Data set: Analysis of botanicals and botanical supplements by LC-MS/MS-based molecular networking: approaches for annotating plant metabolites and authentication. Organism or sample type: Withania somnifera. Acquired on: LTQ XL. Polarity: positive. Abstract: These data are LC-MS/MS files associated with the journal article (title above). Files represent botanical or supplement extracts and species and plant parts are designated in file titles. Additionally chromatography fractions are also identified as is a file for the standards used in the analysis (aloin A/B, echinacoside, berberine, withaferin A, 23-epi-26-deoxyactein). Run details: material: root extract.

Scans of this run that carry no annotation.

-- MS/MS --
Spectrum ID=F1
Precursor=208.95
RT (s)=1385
# Product m/z,intensity [%]
94.92,12
106.88,5
108.85,4
120.93,4
133.02,5
134.84,8
146.92,5
149.08,17
151.00,10
152.95,11
163.01,18
167.08,16
167.95,24
173.08,42
191.00,100
193.06,8

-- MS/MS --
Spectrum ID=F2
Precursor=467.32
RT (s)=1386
# Product m/z,intensity [%]
223.25,10
249.09,15
263.06,9
267.17,12
279.28,10
281.11,15
295.31,23
297.10,11
303.27,11
305.43,16
307.04,16
313.14,12
319.11,10
320.65,9
335.15,18
337.20,23
349.31,10
351.12,15
353.26,11
361.33,10
365.23,14
377.20,9
379.42,26
381.29,14
383.62,9
389.25,10
393.38,12
405.45,14
407.34,100
409.20,62
421.31,19
425.71,11
431.29,19
439.32,9
449.21,87
458.71,21

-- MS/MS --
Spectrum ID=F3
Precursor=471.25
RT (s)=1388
# Product m/z,intensity [%]
171.96,69
209.07,28
219.09,9
225.45,10
227.10,10
237.19,8
253.25,13
255.25,20
265.12,7
267.87,100
275.43,6
281.25,25
283.24,9
285.68,11
287.07,14
306.90,10
311.20,9
325.28,13
339.50,8
341.26,41
355.09,8
364.71,8
367.34,14
379.49,7
383.34,14
393.63,8
397.17,16
410.29,16
411.35,23
423.12,11
425.08,31
430.07,23
433.28,10
435.45,10
441.39,14
453.21,72

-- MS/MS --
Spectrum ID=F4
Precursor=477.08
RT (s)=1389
# Product m/z,intensity [%]
224.09,7
225.18,8
249.18,13
263.17,7
265.17,10
271.15,12
291.21,17
303.30,11
305.00,17
307.10,12
317.11,8
347.19,16
348.98,7
355.09,29
361.24,15
362.75,19
363.39,17
368.85,10
373.14,8
375.48,15
377.25,18
389.31,18
403.21,19
413.19,10
415.38,24
417.37,56
419.24,69
421.38,13
423.43,11
431.44,16
433.32,19
441.07,24
443.55,7
449.42,8
458.62,29
459.45,100

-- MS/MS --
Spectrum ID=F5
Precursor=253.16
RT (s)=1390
# Product m/z,intensity [%]
96.95,4
108.94,6
120.96,6
123.01,20
125.06,7
133.06,7
135.11,5
136.93,11
139.00,9
150.97,6
152.97,8
161.05,7
165.11,8
174.96,10
176.95,6
179.00,17
193.06,16
194.43,6
195.07,17
197.04,17
207.10,11
208.87,5
211.34,20
212.05,16
217.15,41
225.15,15
235.16,100

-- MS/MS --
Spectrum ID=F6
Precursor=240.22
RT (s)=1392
# Product m/z,intensity [%]
80.89,14
82.96,18
84.82,8
94.81,81
98.88,4
108.90,90
122.95,25
165.07,16
182.97,100
199.00,12
204.04,4
222.12,5
240.14,65

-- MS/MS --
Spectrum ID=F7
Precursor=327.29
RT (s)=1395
# Product m/z,intensity [%]
94.75,6
98.96,16
108.89,6
122.75,12
132.88,15
136.98,12
153.01,6
169.11,8
177.12,8
180.92,5
182.99,11
187.06,8
197.01,18
211.16,10
214.93,5
217.28,12
221.07,6
225.02,6
227.66,8
228.92,15
239.14,7
241.94,7
251.10,12
253.09,22
254.14,7
265.02,15
266.22,37
267.25,17
268.95,8
281.14,20
282.25,30
285.14,5
286.03,15
299.29,13
309.10,100
310.29,13

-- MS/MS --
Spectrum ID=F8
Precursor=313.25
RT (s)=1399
# Product m/z,intensity [%]
94.93,5
109.03,9
122.93,4
125.03,5
136.96,5
165.07,5
168.94,7
181.05,40
182.98,9
189.02,4
193.07,5
194.95,11
197.11,11
207.22,7
210.99,9
214.07,9
224.97,6
235.25,5
236.53,5
238.95,7
248.92,5
252.06,41
253.35,12
255.14,22
257.14,8
267.01,13
268.29,100
270.19,4
271.53,13
277.18,14
280.89,7
282.16,22
285.27,5
295.21,41

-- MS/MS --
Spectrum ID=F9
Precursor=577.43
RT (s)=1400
# Product m/z,intensity [%]
233.04,5
250.93,3
289.19,6
319.20,4
323.24,3
327.15,4
331.20,8
333.40,5
335.21,4
343.43,4
348.58,5
355.12,3
357.23,4
363.22,4
371.20,5
403.18,4
407.29,3
419.27,4
429.32,3
431.32,4
447.20,5
463.45,6
475.25,7
489.35,6
501.41,3
503.32,5
505.40,3
515.33,13
517.35,27
519.36,16
531.46,12
541.33,10
545.21,4
559.26,33
560.47,3
577.44,100

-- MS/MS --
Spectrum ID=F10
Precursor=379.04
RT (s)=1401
# Product m/z,intensity [%]
137.08,8
150.92,5
162.96,8
176.94,6
193.06,6
197.20,5
207.06,8
221.18,5
223.10,12
235.14,14
248.96,7
251.14,6
265.08,24
277.23,8
279.13,8
290.46,9
291.24,29
293.08,9
305.23,15
317.39,17
318.38,16
319.22,63
320.28,13
321.23,100
324.28,5
333.39,24
335.25,23
342.68,11
343.36,10
347.19,6
349.27,5
350.38,7
351.31,5
360.22,44
361.28,78
373.24,8

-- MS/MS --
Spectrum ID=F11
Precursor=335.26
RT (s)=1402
# Product m/z,intensity [%]
108.96,4
122.92,6
177.13,5
193.07,4
209.13,5
217.19,4
220.97,4
227.21,5
233.02,7
235.09,11
236.88,5
238.38,5
247.12,17
263.17,5
273.27,8
274.24,18
275.18,22
276.47,15
277.23,62
289.21,23
293.09,9
293.94,9
299.26,16
303.12,4
317.25,100
335.39,7

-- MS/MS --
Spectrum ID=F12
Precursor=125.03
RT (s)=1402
# Product m/z,intensity [%]
68.77,8
78.84,4
80.89,8
82.92,17
96.80,68
106.97,100
125.02,18

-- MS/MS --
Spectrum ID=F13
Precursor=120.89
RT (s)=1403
# Product m/z,intensity [%]
78.85,11
92.98,100
104.92,27
121.00,45

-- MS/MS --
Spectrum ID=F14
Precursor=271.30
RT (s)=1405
# Product m/z,intensity [%]
173.04,6
197.00,4
201.10,18
213.06,4
215.03,5
224.99,6
229.83,6
240.23,97
241.37,5
243.13,50
253.01,100
254.18,28
255.98,8
271.23,21

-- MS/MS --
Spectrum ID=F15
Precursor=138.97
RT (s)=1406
# Product m/z,intensity [%]
68.86,8
80.84,5
82.86,10
92.88,11
94.91,13
96.89,48
97.74,8
110.91,29
120.94,100
138.90,23

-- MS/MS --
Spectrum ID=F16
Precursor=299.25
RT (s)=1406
# Product m/z,intensity [%]
94.98,5
98.91,39
99.97,5
136.97,6
149.02,7
169.08,7
170.87,6
181.13,4
182.99,14
189.82,5
192.98,5
198.22,5
199.04,6
211.11,5
223.14,6
225.09,14
238.08,60
239.10,19
240.07,4
242.96,9
253.05,20
254.16,52
255.67,10
257.32,7
263.09,8
266.99,6
268.25,100
271.34,4
281.13,71
282.25,32
289.88,9

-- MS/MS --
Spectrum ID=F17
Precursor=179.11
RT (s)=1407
# Product m/z,intensity [%]
94.96,5
106.87,6
108.95,14
118.89,10
121.02,24
122.89,21
133.01,15
134.95,5
136.98,100
137.88,27
151.00,15
160.94,60
179.01,8

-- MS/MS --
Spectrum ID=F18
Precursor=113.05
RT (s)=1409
# Product m/z,intensity [%]
56.81,7
66.86,20
70.88,13
82.87,11
84.78,100
91.68,42
92.32,75
92.94,85
94.83,59
101.09,21
101.79,9
112.96,10

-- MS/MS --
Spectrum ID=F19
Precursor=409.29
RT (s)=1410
# Product m/z,intensity [%]
122.83,4
136.99,7
179.05,6
207.14,10
209.05,6
221.22,5
237.13,8
239.20,5
245.11,5
247.29,6
249.09,5
251.25,10
255.22,7
263.23,10
265.23,9
267.24,5
277.17,11
279.15,6
293.23,7
305.02,8
306.99,11
309.38,13
321.08,12
333.21,6
335.17,14
337.12,7
347.25,10
349.23,37
351.16,57
355.19,9
363.21,24
365.28,8
367.06,9
368.08,8
373.23,16
391.14,100

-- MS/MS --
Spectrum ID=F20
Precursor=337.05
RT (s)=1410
# Product m/z,intensity [%]
109.02,5
122.89,12
136.93,6
149.05,8
163.05,10
164.89,7
177.00,5
183.10,4
193.16,8
195.02,7
200.97,4
208.89,5
221.01,6
223.03,9
231.09,10
233.12,5
237.18,7
249.12,14
250.88,6
253.28,4
263.15,4
275.46,13
276.15,10
277.17,27
278.45,8
279.17,31
291.25,20
292.72,5
295.93,11
301.17,17
318.22,24
319.13,100

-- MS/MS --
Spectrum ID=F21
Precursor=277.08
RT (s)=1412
# Product m/z,intensity [%]
107.04,5
120.95,8
135.06,16
146.99,4
148.98,18
150.85,5
159.03,6
160.99,8
163.01,8
170.96,6
175.05,6
177.07,8
178.97,10
181.02,4
189.13,7
203.06,5
207.02,6
219.05,9
221.06,13
231.13,14
235.10,100
235.97,85
241.32,11
249.02,5
253.91,8
259.20,41
277.10,5

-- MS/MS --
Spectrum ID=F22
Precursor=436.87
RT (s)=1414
# Product m/z,intensity [%]
237.28,10
249.95,12
251.04,14
263.08,24
264.92,22
267.03,10
279.19,21
293.21,11
295.37,10
305.00,11
307.22,15
321.25,11
322.87,32
328.01,10
333.31,13
335.19,15
349.25,53
361.31,16
362.30,11
363.17,10
375.37,33
376.30,14
377.35,100
378.21,29
379.25,59
391.10,15
392.20,14
393.46,25
395.34,21
400.59,13
401.35,24
405.29,12
418.41,75
419.33,94
427.05,12
437.24,34

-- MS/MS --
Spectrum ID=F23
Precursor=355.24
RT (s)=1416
# Product m/z,intensity [%]
111.04,6
122.99,6
148.97,8
151.17,9
153.41,6
163.15,9
165.01,7
167.05,5
179.05,6
193.17,7
195.01,4
197.06,5
199.01,6
207.02,9
222.96,9
245.14,14
253.30,7
263.20,31
266.91,100
273.35,5
281.16,16
284.94,6
291.21,9
294.42,8
297.15,6
309.16,12
313.27,7
314.24,18
319.29,10
337.12,36

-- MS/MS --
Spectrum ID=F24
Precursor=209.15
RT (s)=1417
# Product m/z,intensity [%]
82.78,5
94.81,7
106.94,16
108.87,15
112.96,7
120.95,14
122.89,10
124.99,9
133.05,12
135.01,29
136.91,5
138.95,8
147.08,9
149.01,21
150.89,30
152.92,44
163.08,31
167.01,31
167.95,82
172.99,19
181.03,10
190.96,100
193.08,39
194.12,4
209.18,18

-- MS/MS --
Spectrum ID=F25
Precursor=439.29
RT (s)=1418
# Product m/z,intensity [%]
136.93,14
193.08,11
207.04,15
209.17,28
215.32,12
221.22,16
223.07,13
237.08,19
249.10,13
251.16,21
263.14,19
267.14,18
271.31,9
279.15,17
281.10,20
291.29,20
293.12,29
295.24,13
307.20,31
308.99,32
321.13,10
325.19,21
327.24,20
339.20,15
344.40,17
349.29,13
351.11,24
353.17,19
362.95,15
365.32,25
375.40,14
379.17,69
381.36,14
403.22,49
411.38,11
421.14,100

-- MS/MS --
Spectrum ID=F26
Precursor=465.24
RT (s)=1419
# Product m/z,intensity [%]
193.13,7
208.99,6
237.12,7
249.02,10
263.13,6
277.28,14
291.14,7
293.11,10
303.17,6
305.19,10
307.32,6
325.00,6
333.29,7
335.20,11
337.21,8
345.13,6
347.21,9
349.30,15
351.19,18
353.27,7
363.21,10
365.00,8
367.30,7
376.59,6
377.44,14
391.35,9
393.25,6
401.37,7
403.26,13
405.29,62
407.39,31
419.43,11
421.23,10
429.22,33
433.37,11
447.31,100

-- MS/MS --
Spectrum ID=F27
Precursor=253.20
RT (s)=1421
# Product m/z,intensity [%]
108.91,9
119.06,5
121.05,5
122.93,20
136.89,13
139.00,7
151.00,6
164.88,5
176.97,5
178.98,17
189.14,7
193.02,16
194.94,14
197.10,5
198.91,4
207.13,19
209.09,4
210.89,9
211.98,23
217.14,27
225.07,5
235.05,100

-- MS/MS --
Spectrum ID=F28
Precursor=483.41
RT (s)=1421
# Product m/z,intensity [%]
151.05,6
195.00,12
221.00,9
235.03,8
237.15,7
241.04,8
251.08,8
253.14,9
255.23,9
261.17,9
276.01,11
277.18,13
287.11,10
291.49,7
293.05,9
295.13,13
309.34,9
310.97,15
325.13,7
345.48,6
349.25,8
351.22,23
353.23,9
360.17,10
367.25,12
369.14,15
391.43,12
395.10,15
406.41,8
409.22,8
423.21,25
425.15,20
435.49,10
438.99,11
447.19,23
465.44,100

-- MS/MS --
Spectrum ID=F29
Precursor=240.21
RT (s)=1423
# Product m/z,intensity [%]
80.90,21
83.00,15
84.80,6
94.85,67
96.95,11
108.95,98
109.90,6
122.93,18
158.06,13
165.04,5
181.05,6
183.03,100
193.91,5
198.37,5
199.08,13
212.12,10
222.06,18
223.26,5
240.23,56

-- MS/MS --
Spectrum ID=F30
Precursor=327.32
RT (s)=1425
# Product m/z,intensity [%]
99.01,34
109.11,9
117.04,9
122.93,8
132.91,15
135.08,7
136.94,11
138.87,7
153.02,14
176.95,8
181.06,21
183.00,11
189.13,7
196.97,14
207.09,10
211.00,11
222.98,7
232.98,9
234.04,14
239.14,10
243.17,15
253.06,43
255.20,8
266.15,44
267.12,34
268.20,18
268.99,16
281.09,30
282.31,45
285.38,7
286.19,22
291.21,22
296.24,10
299.27,47
309.16,100
327.16,21
